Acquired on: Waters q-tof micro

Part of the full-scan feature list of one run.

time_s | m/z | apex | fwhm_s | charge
324 | 548.539 | 7.3e3 | 3 | 1
324 | 844.611 | 6.2e3 | 3 | -
324 | 551.877 | 2.0e3 | 4 | -
324 | 839.568 | 1.4e3 | 3 | -
324 | 862.628 | 1.1e4 | 4 | 1
324 | 846.631 | 4.2e3 | 2 | -
324 | 786.592 | 3.7e3 | 3 | -
324 | 854.591 | 2.5e3 | 4 | -
324 | 792.544 | 2.4e3 | 1 | -
324 | 338.342 | 2.3e3 | 4 | -
324 | 812.533 | 1.8e3 | 4 | 1
324 | 615.496 | 3.7e3 | 4 | 1
324 | 588.534 | 2.9e3 | 2 | 1
324 | 708.509 | 2.1e3 | 3 | 1
324 | 631.468 | 2.0e3 | 3 | 1
324 | 604.505 | 1.8e3 | 1 | -
324 | 551.376 | 3.6e3 | 5 | 1
324 | 732.545 | 2.2e3 | 3 | 1
324 | 890.655 | 2.0e3 | 3 | 1
324 | 731.574 | 2.0e3 | 4 | -
324 | 566.548 | 1.6e3 | 3 | -
324 | 782.601 | 1.0e4 | 4 | 1
324 | 792.578 | 3.5e3 | 2 | -
324 | 872.693 | 1.3e3 | 2 | -
325 | 641.511 | 7.3e3 | 2 | 1
325 | 657.485 | 5.1e3 | 2 | 1
325 | 818.662 | 2.0e3 | 3 | -
325 | 853.643 | 2.0e3 | 2 | -
325 | 102.128 | 1.9e3 | 4 | -
325 | 850.647 | 5.5e3 | 2 | -
325 | 149.023 | 3.2e3 | 5 | -
325 | 874.649 | 2.5e3 | 2 | -
325 | 845.590 | 2.4e3 | 3 | -
325 | 812.544 | 2.4e3 | 3 | -
325 | 853.652 | 2.2e3 | 3 | -
325 | 838.544 | 1.6e3 | 2 | -
325 | 664.581 | 1.6e3 | 1 | -
325 | 779.592 | 1.5e3 | 2 | -
325 | 841.572 | 1.4e3 | 2 | -
325 | 636.556 | 9.3e3 | 3 | 1
325 | 667.527 | 4.6e3 | 1 | 1
325 | 888.641 | 3.3e3 | 3 | 1
325 | 802.562 | 2.6e3 | 2 | 1
325 | 808.618 | 2.5e3 | 2 | -
325 | 601.517 | 1.9e3 | 4 | -
325 | 794.570 | 6.8e3 | 3 | 1
325 | 619.530 | 3.6e3 | 3 | 1
325 | 870.634 | 2.9e3 | 2 | 1
325 | 878.619 | 2.6e3 | 1 | -
325 | 783.630 | 1.8e3 | 1 | -
325 | 649.519 | 1.7e3 | 2 | -
325 | 816.557 | 1.3e3 | 3 | -
326 | 776.551 | 7.1e3 | 2 | 1
326 | 787.634 | 4.7e3 | 3 | -
326 | 631.568 | 3.9e3 | 3 | -
326 | 870.616 | 2.2e3 | 1 | -
326 | 792.534 | 1.8e3 | 2 | 1
326 | 662.570 | 5.5e3 | 3 | -
326 | 745.546 | 1.6e3 | 1 | -
326 | 514.327 | 1.5e3 | 2 | -
326 | 338.339 | 1.4e3 | 2 | -
326 | 627.535 | 5.1e3 | 2 | 1
326 | 764.519 | 4.4e3 | 7 | -
326 | 766.573 | 3.9e3 | 2 | 1
326 | 645.544 | 2.3e3 | 3 | 1
326 | 364.262 | 1.8e3 | 2 | -
326 | 864.655 | 1.6e3 | 2 | -
326 | 311.237 | 1.7e3 | 2 | -
326 | 837.687 | 4.2e3 | 2 | -
326 | 637.555 | 1.8e3 | 1 | -
326 | 613.563 | 1.7e3 | 1 | -
326 | 84.960 | 1.3e3 | 3 | -
327 | 758.509 | 7.1e3 | 4 | 1
327 | 764.523 | 5.3e3 | 3 | -
327 | 721.481 | 1.7e3 | 2 | -
327 | 837.678 | 3.9e3 | 2 | 1
327 | 84.993 | 1.8e3 | 1 | -
327 | 720.986 | 6.1e3 | 2 | -
327 | 90.008 | 1.5e3 | 2 | -
327 | 90.218 | 1.5e3 | 1 | -
327 | 84.999 | 1.5e3 | 2 | -
327 | 90.239 | 1.4e3 | 2 | -
327 | 84.776 | 1.4e3 | 2 | -
327 | 760.622 | 3.8e3 | 4 | -
327 | 739.526 | 1.9e3 | 2 | -
327 | 85.013 | 1.6e3 | 2 | -
327 | 90.210 | 1.6e3 | 3 | -
327 | 89.970 | 1.6e3 | 3 | -
327 | 869.686 | 1.6e3 | 1 | -
327 | 90.022 | 1.5e3 | 1 | -
327 | 830.617 | 1.5e3 | 2 | -
328 | 90.396 | 1.6e3 | 1 | -
328 | 90.161 | 1.5e3 | 2 | -
328 | 90.133 | 1.5e3 | 2 | -
328 | 90.172 | 1.5e3 | 1 | -
328 | 85.020 | 1.4e3 | 2 | -
328 | 724.572 | 4.7e3 | 2 | 1
328 | 760.510 | 1.6e3 | 4 | -
328 | 90.199 | 1.5e3 | 2 | -
328 | 89.962 | 1.5e3 | 1 | -
328 | 90.190 | 1.5e3 | 2 | -
328 | 750.582 | 3.5e3 | 2 | 1
328 | 752.540 | 1.7e3 | 2 | -
328 | 95.296 | 1.4e3 | 2 | -
328 | 90.145 | 1.7e3 | 2 | -
328 | 90.184 | 1.4e3 | 3 | -
329 | 753.031 | 1.6e3 | 2 | 2
329 | 843.667 | 1.4e3 | 1 | -
329 | 837.681 | 2.3e3 | 2 | -
329 | 771.563 | 1.6e3 | 2 | -
329 | 716.559 | 5.5e3 | 5 | 1
329 | 765.522 | 2.1e3 | 6 | -
329 | 894.681 | 1.3e3 | 1 | -
329 | 548.503 | 1.1e4 | 2 | 1
329 | 784.524 | 5.8e3 | 3 | 1
329 | 808.663 | 3.1e3 | 3 | -
329 | 734.594 | 1.5e3 | 1 | -
329 | 631.575 | 1.4e3 | 2 | -
329 | 752.536 | 1.4e3 | 1 | -
329 | 790.557 | 1.1e4 | 11 | 1
329 | 419.352 | 1.1e4 | 2 | 1
329 | 313.275 | 4.2e3 | 8 | 1
329 | 851.674 | 3.4e3 | 1 | -
329 | 801.615 | 1.4e3 | 1 | -
330 | 563.508 | 3.3e3 | 3 | -
330 | 531.473 | 1.8e3 | 3 | -
330 | 837.635 | 1.6e3 | 3 | -
330 | 732.549 | 1.6e3 | 3 | 1
330 | 589.515 | 1.5e3 | 3 | -
330 | 764.596 | 1.4e3 | 3 | -
330 | 624.555 | 3.4e3 | 3 | -
330 | 325.276 | 3.0e3 | 3 | 1
330 | 826.570 | 2.3e3 | 4 | 1
330 | 761.632 | 1.8e3 | 1 | -
330 | 878.662 | 1.7e3 | 1 | 1
330 | 665.459 | 1.6e3 | 4 | -
330 | 778.616 | 6.6e3 | 6 | 1
330 | 603.497 | 4.0e3 | 2 | 1
330 | 598.539 | 3.7e3 | 2 | -
330 | 738.621 | 1.9e3 | 2 | 1
330 | 626.578 | 1.7e3 | 4 | -
330 | 760.599 | 8.3e3 | 2 | -
330 | 809.651 | 5.7e3 | 2 | -
330 | 838.668 | 1.9e3 | 1 | -
330 | 631.566 | 1.7e3 | 5 | -
330 | 686.571 | 6.4e3 | 2 | 1
330 | 806.601 | 5.5e3 | 3 | -
330 | 810.638 | 4.6e3 | 2 | -
330 | 831.657 | 3.8e3 | 2 | -
330 | 629.510 | 3.3e3 | 1 | 1
330 | 847.638 | 2.9e3 | 3 | -
330 | 838.564 | 2.1e3 | 3 | -
330 | 764.636 | 1.8e3 | 3 | -
330 | 718.574 | 1.6e3 | 2 | -
331 | 820.615 | 7.5e3 | 3 | -
331 | 707.502 | 3.2e3 | 2 | -
331 | 708.505 | 2.5e3 | 2 | -
331 | 838.553 | 2.0e3 | 3 | 1
331 | 758.601 | 1.9e3 | 1 | -
331 | 732.554 | 1.7e3 | 7 | -
331 | 341.304 | 1.7e3 | 2 | -
331 | 807.630 | 6.8e3 | 2 | -
331 | 691.527 | 3.9e3 | 3 | 1
331 | 718.563 | 1.3e3 | 3 | 1
331 | 629.502 | 1.8e3 | 2 | -
331 | 778.559 | 1.7e3 | 2 | -
331 | 627.533 | 1.5e3 | 3 | -
331 | 833.644 | 1.5e3 | 3 | -
331 | 840.574 | 4.1e3 | 8 | -
331 | 844.616 | 3.7e3 | 2 | 1
331 | 274.092 | 1.4e3 | 4 | -
332 | 835.666 | 6.2e3 | 5 | -
332 | 734.572 | 2.8e3 | 2 | -
332 | 361.273 | 2.6e3 | 3 | -
332 | 639.571 | 2.6e3 | 2 | -
332 | 836.542 | 1.8e3 | 5 | -
332 | 805.662 | 1.7e3 | 3 | -
332 | 662.572 | 1.0e4 | 3 | 1
332 | 667.526 | 8.4e3 | 3 | 1
332 | 810.594 | 7.5e3 | 4 | 1
332 | 836.650 | 4.2e3 | 3 | -
332 | 551.375 | 2.6e3 | 9 | 2
332 | 832.668 | 1.4e3 | 4 | -
333 | 831.690 | 8.3e3 | 3 | 1
333 | 688.587 | 6.2e3 | 4 | 1
333 | 683.502 | 5.9e3 | 5 | 1
333 | 888.644 | 4.7e3 | 4 | -
333 | 889.643 | 4.4e3 | 3 | 1
333 | 693.543 | 4.2e3 | 6 | 1
333 | 805.640 | 4.1e3 | 3 | -
333 | 893.689 | 3.6e3 | 3 | -
333 | 645.546 | 2.9e3 | 3 | 1
333 | 853.667 | 2.3e3 | 3 | -
333 | 841.575 | 1.9e3 | 3 | -
333 | 866.582 | 1.9e3 | 4 | 1
333 | 640.575 | 1.6e3 | 3 | -
333 | 904.608 | 1.5e3 | 3 | -
333 | 818.543 | 1.4e3 | 3 | -
333 | 565.567 | 1.0e4 | 3 | 1
333 | 709.515 | 4.1e3 | 5 | -
333 | 389.303 | 1.6e3 | 3 | -
333 | 671.559 | 1.3e3 | 1 | -
333 | 837.626 | 6.3e3 | 1 | -
333 | 878.602 | 4.3e3 | 3 | 1
333 | 831.665 | 3.6e3 | 1 | -
333 | 814.625 | 3.2e3 | 1 | -
333 | 623.621 | 1.7e3 | 3 | -
333 | 791.562 | 3.8e3 | 1 | -
333 | 786.586 | 2.6e3 | 3 | -
333 | 769.597 | 2.5e3 | 2 | -
333 | 814.567 | 2.3e3 | 2 | -
333 | 587.550 | 2.0e3 | 1 | 1
333 | 844.602 | 1.9e3 | 1 | -
334 | 814.555 | 2.2e3 | 4 | -
334 | 838.556 | 2.1e3 | 4 | -
334 | 710.521 | 1.4e3 | 5 | 1
334 | 834.649 | 1.4e3 | 1 | -
334 | 768.579 | 1.1e4 | 3 | -
334 | 794.597 | 1.0e4 | 3 | -
334 | 868.677 | 3.5e3 | 1 | -
334 | 338.342 | 2.4e3 | 9 | -
334 | 930.616 | 2.1e3 | 4 | 1
334 | 820.599 | 1.9e3 | 1 | -
334 | 816.563 | 1.5e3 | 1 | -
334 | 636.557 | 3.1e3 | 2 | 1
334 | 591.553 | 2.5e3 | 2 | -
334 | 836.556 | 2.1e3 | 1 | -
334 | 916.680 | 9.5e3 | 3 | 1
334 | 754.574 | 1.1e4 | 2 | 1
334 | 568.567 | 9.6e3 | 2 | 1
334 | 708.509 | 3.2e3 | 4 | -
334 | 629.509 | 2.0e3 | 2 | 1
334 | 787.605 | 1.9e3 | 3 | -
334 | 813.585 | 1.4e3 | 1 | -
334 | 914.650 | 1.4e3 | 3 | -
335 | 590.550 | 5.8e3 | 3 | -
335 | 641.511 | 4.1e3 | 2 | 1
335 | 657.485 | 3.8e3 | 2 | 1
335 | 606.527 | 3.5e3 | 2 | 1
335 | 892.599 | 2.4e3 | 5 | -
335 | 626.592 | 2.2e3 | 2 | 1
335 | 666.579 | 2.0e3 | 3 | -
335 | 938.656 | 1.6e3 | 2 | 1
335 | 778.643 | 2.0e3 | 4 | -
335 | 860.671 | 1.7e3 | 2 | 1
335 | 551.886 | 1.4e3 | 1 | -
335 | 854.666 | 6.1e3 | 6 | 1
335 | 693.531 | 2.5e3 | 2 | -
335 | 811.650 | 2.1e3 | 2 | -
335 | 942.685 | 1.7e3 | 3 | 1
335 | 816.571 | 1.5e3 | 2 | -
335 | 888.629 | 2.1e3 | 3 | -
335 | 645.485 | 2.0e3 | 3 | -
335 | 841.582 | 2.0e3 | 2 | -
335 | 785.590 | 1.5e3 | 3 | -
335 | 942.700 | 1.5e3 | 2 | 1
335 | 758.225 | 2.6e3 | 2 | -
335 | 758.573 | 1.9e3 | 3 | -
335 | 721.494 | 1.6e3 | 2 | -
335 | 677.548 | 1.5e3 | 2 | -
336 | 872.650 | 5.1e3 | 3 | 1
336 | 812.664 | 2.5e3 | 2 | -
336 | 836.538 | 1.4e3 | 6 | -
336 | 186.221 | 1.3e3 | 7 | -
336 | 735.572 | 2.6e3 | 5 | -
336 | 914.665 | 1.6e3 | 3 | -
336 | 846.634 | 8.7e3 | 3 | 1
336 | 721.553 | 6.4e3 | 3 | -
336 | 812.593 | 9.6e3 | 6 | 1
336 | 892.678 | 8.3e3 | 9 | 1
336 | 795.631 | 4.4e3 | 3 | -
336 | 102.128 | 2.3e3 | 11 | -
336 | 668.515 | 2.2e3 | 2 | 1
337 | 747.574 | 6.4e3 | 2 | -
337 | 804.581 | 2.4e3 | 4 | 1
337 | 815.694 | 2.3e3 | 2 | -
337 | 628.372 | 2.0e3 | 3 | 1
337 | 794.606 | 2.0e3 | 2 | -
337 | 387.288 | 1.6e3 | 2 | -
337 | 651.533 | 5.8e3 | 3 | 1
337 | 864.608 | 4.9e3 | 5 | -
337 | 630.551 | 3.2e3 | 1 | 1
337 | 551.877 | 1.7e3 | 4 | -
337 | 629.550 | 7.1e3 | 2 | 1
337 | 890.658 | 2.5e3 | 3 | 1
337 | 863.614 | 2.4e3 | 2 | -
337 | 742.528 | 1.6e3 | 2 | -
337 | 812.655 | 6.2e3 | 2 | -
337 | 814.609 | 3.1e3 | 2 | -
337 | 768.563 | 2.5e3 | 3 | 1
337 | 788.598 | 8.4e3 | 2 | -
337 | 807.678 | 2.7e3 | 3 | 1
338 | 184.074 | 3.6e3 | 3 | -
338 | 1157.421 | 1.6e3 | 2 | 1
338 | 611.542 | 1.4e3 | 1 | -
338 | 837.612 | 1.4e3 | 2 | -
338 | 855.573 | 1.8e3 | 3 | -
338 | 919.700 | 1.3e3 | 6 | 1
338 | 836.619 | 2.4e3 | 2 | -
338 | 771.101 | 1.7e3 | 2 | -
338 | 854.568 | 1.7e3 | 2 | -
338 | 1144.394 | 1.7e3 | 1 | 2
338 | 749.064 | 1.4e3 | 1 | -
338 | 806.671 | 5.0e3 | 3 | -
338 | 789.601 | 3.0e3 | 3 | -
338 | 1157.916 | 2.2e3 | 2 | 2
338 | 868.677 | 1.7e3 | 3 | -
338 | 787.682 | 1.7e3 | 1 | -
338 | 804.624 | 1.6e3 | 2 | -
338 | 773.609 | 5.9e3 | 2 | -
338 | 794.632 | 4.3e3 | 3 | -
338 | 625.514 | 2.2e3 | 3 | 1
338 | 784.621 | 1.9e3 | 2 | -
338 | 641.489 | 1.7e3 | 3 | -
339 | 865.608 | 2.7e3 | 5 | -
339 | 866.661 | 8.6e3 | 4 | 1
339 | 788.621 | 3.6e3 | 1 | -
339 | 807.609 | 6.7e3 | 3 | -
339 | 799.676 | 4.5e3 | 2 | -
339 | 880.672 | 1.9e3 | 3 | 1
340 | 787.667 | 3.4e3 | 2 | 1
340 | 828.583 | 2.0e3 | 3 | 1
340 | 562.551 | 1.5e3 | 3 | 1
340 | 833.691 | 1.6e3 | 5 | -
340 | 602.548 | 1.5e3 | 2 | -
340 | 746.606 | 3.3e3 | 5 | 1
340 | 808.603 | 3.2e3 | 2 | -
340 | 803.635 | 3.0e3 | 2 | -
340 | 814.627 | 2.3e3 | 1 | -
340 | 890.636 | 1.4e3 | 2 | -
340 | 809.643 | 1.4e3 | 2 | -
340 | 862.698 | 1.3e3 | 3 | -
340 | 709.515 | 7.7e3 | 2 | 1
340 | 802.573 | 5.6e3 | 2 | 1
340 | 708.511 | 3.3e3 | 4 | -
340 | 575.499 | 3.1e3 | 1 | -
340 | 601.517 | 2.5e3 | 4 | -
340 | 509.491 | 2.3e3 | 2 | -
340 | 549.484 | 2.3e3 | 1 | -
340 | 778.572 | 1.4e3 | 6 | -
340 | 716.619 | 1.6e3 | 1 | -
340 | 561.519 | 1.4e3 | 2 | -
341 | 693.543 | 8.9e3 | 2 | 1
341 | 688.587 | 6.0e3 | 3 | 1
341 | 851.673 | 3.4e3 | 3 | -
341 | 721.506 | 2.6e3 | 5 | -
341 | 553.511 | 1.9e3 | 1 | -
341 | 842.565 | 1.8e3 | 1 | -
341 | 736.542 | 1.7e3 | 3 | 1
341 | 784.584 | 1.4e3 | 5 | -
341 | 788.614 | 4.3e3 | 4 | -
341 | 575.502 | 4.1e3 | 2 | 1
341 | 862.660 | 3.0e3 | 2 | 1
341 | 747.595 | 2.4e3 | 2 | -
341 | 820.582 | 7.6e3 | 3 | 1
341 | 778.650 | 1.7e3 | 2 | -
341 | 768.586 | 7.0e3 | 2 | 1
341 | 840.643 | 3.9e3 | 3 | 1
341 | 657.581 | 1.8e3 | 2 | 1
341 | 794.594 | 1.7e3 | 2 | -
341 | 828.680 | 7.6e3 | 2 | -
341 | 823.639 | 5.0e3 | 2 | -
341 | 690.598 | 3.9e3 | 3 | 1
341 | 769.585 | 3.2e3 | 2 | -
341 | 848.647 | 2.6e3 | 1 | 1
341 | 655.526 | 2.4e3 | 1 | -
341 | 836.543 | 2.1e3 | 3 | -
341 | 842.579 | 1.5e3 | 2 | -
342 | 752.555 | 6.6e3 | 5 | -
342 | 874.632 | 3.3e3 | 3 | 1
342 | 535.507 | 3.3e3 | 3 | 1
342 | 832.656 | 2.7e3 | 3 | 1
342 | 746.561 | 2.2e3 | 3 | -
342 | 840.684 | 1.5e3 | 1 | -
342 | 876.654 | 1.4e3 | 3 | -
342 | 287.236 | 1.4e3 | 3 | -
342 | 734.569 | 5.9e3 | 5 | 1
343 | 753.557 | 3.2e3 | 4 | -
343 | 392.293 | 2.3e3 | 2 | -
343 | 623.553 | 1.3e3 | 1 | -
343 | 726.539 | 3.2e3 | 3 | 1
343 | 838.555 | 1.9e3 | 3 | 1
343 | 823.632 | 1.5e3 | 1 | -
343 | 662.500 | 1.4e3 | 5 | -
343 | 762.525 | 1.4e3 | 6 | -
343 | 641.588 | 5.8e3 | 4 | 1
343 | 664.458 | 5.4e3 | 8 | -
343 | 791.562 | 3.5e3 | 11 | -
343 | 367.321 | 2.1e3 | 3 | -
343 | 918.693 | 8.4e3 | 4 | -
343 | 762.582 | 2.3e3 | 2 | -
343 | 589.554 | 2.1e3 | 4 | -
343 | 920.701 | 1.6e3 | 4 | -
343 | 876.684 | 1.6e3 | 4 | -
344 | 615.569 | 3.9e3 | 4 | 1
344 | 825.657 | 3.4e3 | 2 | -
344 | 758.583 | 2.6e3 | 4 | -
344 | 1160.001 | 4.6e3 | 2 | 1
344 | 758.597 | 3.1e3 | 8 | -
344 | 914.657 | 2.2e3 | 3 | -
